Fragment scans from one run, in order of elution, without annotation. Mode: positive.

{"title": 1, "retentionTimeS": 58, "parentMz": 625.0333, "masses": [393.971, 475.993, 477.989, 540.006, 558.017, 622.029, 623.032], "heights": [2.4, 2.5, 4.3, 12.1, 3.8, 100.0, 20.7]}

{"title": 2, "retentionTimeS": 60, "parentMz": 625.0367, "masses": [393.971, 475.994, 477.989, 540.005, 558.015, 622.029, 623.032], "heights": [2.1, 2.7, 4.3, 11.8, 3.9, 100.0, 20.0]}

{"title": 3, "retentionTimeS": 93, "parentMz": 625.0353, "masses": [393.971, 415.972, 455.986, 475.993, 477.989, 540.006, 558.016, 622.029, 623.032], "heights": [2.2, 2.0, 2.7, 2.9, 4.6, 12.1, 4.2, 100.0, 20.1]}

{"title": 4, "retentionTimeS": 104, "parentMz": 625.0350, "masses": [393.970, 475.993, 477.988, 540.006, 558.016, 622.029, 623.032], "heights": [2.5, 2.1, 4.2, 10.4, 3.8, 100.0, 20.3]}

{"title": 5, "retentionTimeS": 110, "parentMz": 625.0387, "masses": [393.969, 475.993, 477.989, 540.006, 558.016, 622.029, 623.032], "heights": [2.2, 2.3, 4.4, 10.9, 4.0, 100.0, 20.4]}

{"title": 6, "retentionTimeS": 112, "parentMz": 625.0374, "masses": [393.970, 475.993, 477.989, 540.005, 558.016, 622.029, 623.032], "heights": [2.8, 2.7, 4.9, 12.0, 4.4, 100.0, 19.8]}

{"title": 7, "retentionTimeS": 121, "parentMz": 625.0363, "masses": [393.970, 475.992, 477.989, 540.006, 558.015, 622.029, 623.031], "heights": [2.7, 2.6, 4.6, 12.4, 4.1, 100.0, 19.3]}

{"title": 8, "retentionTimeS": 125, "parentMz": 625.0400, "masses": [393.970, 455.987, 475.994, 477.989, 540.006, 558.017, 622.029, 623.032], "heights": [2.0, 2.1, 2.6, 4.3, 11.4, 3.9, 100.0, 20.4]}

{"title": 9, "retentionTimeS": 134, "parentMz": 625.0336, "masses": [393.971, 455.988, 475.993, 477.991, 540.007, 558.017, 622.029, 623.032], "heights": [2.5, 2.2, 2.5, 4.6, 11.7, 3.8, 100.0, 19.6]}

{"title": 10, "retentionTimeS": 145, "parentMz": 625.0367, "masses": [393.970, 455.988, 475.993, 477.989, 540.006, 558.016, 622.029, 623.032], "heights": [2.1, 2.1, 2.4, 3.9, 11.5, 3.9, 100.0, 20.1]}

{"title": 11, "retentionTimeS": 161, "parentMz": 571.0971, "masses": [226.024, 279.090, 293.013, 294.018, 301.073, 302.076, 303.070, 363.011], "heights": [3.2, 5.6, 15.1, 2.3, 100.0, 15.0, 4.9, 2.9]}

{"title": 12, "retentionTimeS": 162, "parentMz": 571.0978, "masses": [226.027, 279.092, 293.013, 294.014, 301.072, 302.075, 303.070], "heights": [2.6, 2.9, 15.1, 2.3, 100.0, 15.4, 4.9]}

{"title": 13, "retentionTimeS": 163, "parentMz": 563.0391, "masses": [108.042, 156.010, 204.042, 271.033, 279.091, 293.013, 294.016, 295.009, 311.023, 326.989, 344.998, 363.011, 364.012], "heights": [3.1, 11.4, 3.1, 8.1, 6.3, 100.0, 12.3, 10.2, 8.9, 2.7, 7.8, 14.7, 2.6]}

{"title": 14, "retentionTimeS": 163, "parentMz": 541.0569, "masses": [108.045, 116.028, 156.011, 157.014, 158.009, 271.031, 272.035, 273.028], "heights": [6.1, 2.5, 100.0, 8.6, 3.2, 84.0, 10.7, 5.9]}

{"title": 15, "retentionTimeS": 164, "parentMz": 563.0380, "masses": [156.010, 271.034, 293.013, 294.017, 295.011, 311.024, 345.000, 363.010], "heights": [6.9, 4.4, 100.0, 12.8, 11.0, 9.7, 7.2, 10.2]}

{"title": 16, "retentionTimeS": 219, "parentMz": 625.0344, "masses": [393.971, 455.987, 475.993, 477.989, 540.006, 558.016, 622.029, 623.032], "heights": [2.2, 2.1, 2.4, 4.2, 11.0, 3.9, 100.0, 18.9]}

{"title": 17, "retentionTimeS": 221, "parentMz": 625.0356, "masses": [393.971, 455.988, 475.993, 477.989, 540.005, 558.016, 622.029, 623.031], "heights": [2.1, 2.3, 2.2, 4.1, 11.5, 3.7, 100.0, 20.3]}

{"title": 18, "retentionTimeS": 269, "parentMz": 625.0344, "masses": [393.971, 475.995, 477.989, 540.006, 558.016, 622.029, 623.032], "heights": [2.3, 2.4, 4.3, 11.1, 3.6, 100.0, 19.7]}

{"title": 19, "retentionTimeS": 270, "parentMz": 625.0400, "masses": [393.972, 455.987, 475.993, 477.989, 540.006, 558.017, 622.029, 623.032], "heights": [2.2, 2.1, 2.3, 4.1, 11.0, 3.9, 100.0, 19.1]}

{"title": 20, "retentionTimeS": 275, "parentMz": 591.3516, "masses": [117.070, 233.132, 234.136, 278.190, 279.193], "heights": [2.1, 13.6, 2.9, 100.0, 20.2]}

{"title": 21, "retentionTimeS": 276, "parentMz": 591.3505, "masses": [117.070, 233.132, 234.133, 278.190, 279.193], "heights": [2.9, 13.4, 3.1, 100.0, 19.9]}

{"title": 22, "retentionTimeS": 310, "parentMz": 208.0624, "masses": [70.981, 88.992, 156.083, 184.111, 185.114], "heights": [8.4, 11.2, 9.7, 100.0, 12.7]}

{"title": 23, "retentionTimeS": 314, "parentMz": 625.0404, "masses": [393.971, 475.993, 477.990, 540.006, 558.015, 622.029, 623.031], "heights": [2.2, 2.9, 4.4, 11.6, 4.1, 100.0, 20.3]}

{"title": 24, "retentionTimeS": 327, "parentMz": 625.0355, "masses": [393.971, 455.988, 475.993, 477.988, 540.006, 558.016, 622.029, 623.032], "heights": [2.2, 2.2, 2.7, 4.2, 11.5, 4.2, 100.0, 19.6]}

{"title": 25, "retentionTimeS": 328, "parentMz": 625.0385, "masses": [393.971, 455.987, 475.993, 477.989, 540.005, 558.016, 622.029, 623.032], "heights": [2.2, 2.0, 2.4, 4.3, 11.1, 3.7, 100.0, 20.1]}

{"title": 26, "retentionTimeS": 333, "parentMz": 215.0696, "masses": [84.997, 103.007, 121.016, 131.973, 139.030, 156.082, 168.082, 184.111, 185.115, 204.062, 212.108, 213.110], "heights": [3.9, 4.9, 6.8, 3.0, 5.5, 4.4, 3.3, 100.0, 12.0, 3.6, 85.5, 15.2]}

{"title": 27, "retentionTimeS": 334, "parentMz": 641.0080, "masses": [268.097, 269.099, 286.107, 314.086, 314.139, 315.139, 328.102, 333.113, 336.121, 342.117, 343.120, 489.678, 490.180], "heights": [100.0, 12.0, 10.3, 3.2, 40.8, 4.3, 11.9, 15.8, 4.0, 65.7, 3.0, 27.3, 4.1]}

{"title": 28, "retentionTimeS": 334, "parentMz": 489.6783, "masses": [268.097, 269.100, 276.090, 286.107, 294.101, 305.082, 314.086, 315.089, 316.085, 319.098, 328.102, 329.104, 333.113, 334.102, 342.117, 343.120, 344.115, 378.086, 388.107, 489.678], "heights": [26.0, 5.0, 2.1, 2.5, 2.5, 3.9, 24.1, 2.1, 2.4, 10.7, 48.7, 4.9, 30.9, 4.2, 100.0, 11.5, 2.2, 2.4, 7.3, 7.9]}

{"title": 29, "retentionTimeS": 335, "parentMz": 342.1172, "masses": [184.111, 212.107, 213.108, 258.081, 268.096, 269.100, 270.103, 276.090, 286.107, 294.101, 295.107, 298.076, 305.083, 314.086, 316.084, 319.098, 328.102, 333.116, 334.096, 335.098, 342.117], "heights": [3.3, 12.4, 2.1, 4.5, 100.0, 18.0, 2.7, 10.2, 8.7, 13.0, 2.3, 3.0, 2.1, 17.9, 10.8, 4.1, 19.3, 4.5, 19.4, 4.0, 14.5]}

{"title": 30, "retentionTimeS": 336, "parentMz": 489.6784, "masses": [268.097, 269.100, 276.091, 286.107, 294.101, 305.082, 314.086, 315.089, 316.085, 319.097, 328.102, 329.104, 333.113, 334.100, 342.117, 343.120, 344.114, 360.075, 378.086, 388.107, 489.679], "heights": [35.1, 6.3, 3.3, 3.0, 3.4, 5.5, 29.1, 2.5, 3.1, 11.9, 54.8, 5.4, 29.6, 5.8, 100.0, 10.6, 2.3, 2.4, 3.2, 9.9, 7.4]}

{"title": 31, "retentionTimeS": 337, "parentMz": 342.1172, "masses": [184.111, 212.106, 213.112, 258.078, 268.097, 269.099, 270.104, 276.092, 286.106, 294.102, 295.103, 298.076, 314.086, 316.086, 319.102, 328.101, 333.112, 334.097, 335.100, 342.116], "heights": [4.8, 12.0, 2.3, 2.3, 100.0, 15.0, 2.4, 10.6, 10.7, 12.0, 2.7, 3.4, 15.0, 12.1, 6.9, 20.9, 4.0, 25.7, 4.2, 17.9]}

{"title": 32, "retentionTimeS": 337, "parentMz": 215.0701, "masses": [103.007, 118.998, 121.017, 139.029, 156.082, 162.093, 184.112, 185.116, 212.106, 213.110], "heights": [7.9, 4.4, 7.1, 8.2, 7.9, 5.5, 100.0, 9.7, 99.9, 9.4]}

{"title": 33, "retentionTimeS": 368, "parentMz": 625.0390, "masses": [393.970, 455.986, 475.994, 477.988, 540.006, 558.017, 622.029, 623.032], "heights": [2.3, 2.2, 2.7, 4.4, 11.5, 4.1, 100.0, 19.5]}

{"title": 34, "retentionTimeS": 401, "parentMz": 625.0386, "masses": [393.971, 455.988, 475.994, 477.990, 540.006, 558.016, 622.029, 623.032], "heights": [2.3, 2.2, 2.6, 4.4, 12.0, 4.0, 100.0, 20.5]}

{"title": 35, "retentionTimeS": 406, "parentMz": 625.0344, "masses": [393.971, 455.987, 475.994, 477.989, 540.006, 558.015, 622.029, 623.032], "heights": [2.4, 2.3, 2.4, 4.5, 11.6, 3.8, 100.0, 19.3]}

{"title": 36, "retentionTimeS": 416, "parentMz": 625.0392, "masses": [393.969, 475.993, 477.989, 540.006, 558.016, 622.029, 623.032], "heights": [2.2, 2.5, 4.2, 11.0, 3.5, 100.0, 18.4]}

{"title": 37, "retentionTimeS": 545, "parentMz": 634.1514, "masses": [225.059, 287.007, 300.067, 356.067, 357.067, 358.069, 634.150], "heights": [4.6, 7.1, 5.0, 6.9, 9.5, 8.8, 100.0]}

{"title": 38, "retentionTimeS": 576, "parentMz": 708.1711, "masses": [707.169, 708.167], "heights": [100.0, 66.6]}

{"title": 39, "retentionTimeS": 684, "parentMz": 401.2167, "masses": [115.962, 116.971, 117.959, 133.973, 147.118, 148.963, 149.986, 191.143, 192.145, 262.051, 264.041, 271.111, 278.082, 280.076, 325.650, 342.012, 344.663, 345.664, 352.679, 353.181, 353.677, 354.179], "heights": [22.1, 19.0, 12.1, 14.6, 22.4, 12.5, 12.3, 13.9, 8.1, 20.3, 10.6, 13.6, 24.1, 14.4, 9.1, 8.8, 15.6, 10.0, 100.0, 40.1, 38.9, 26.5]}

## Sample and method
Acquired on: impact
Run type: pooled QC
Method: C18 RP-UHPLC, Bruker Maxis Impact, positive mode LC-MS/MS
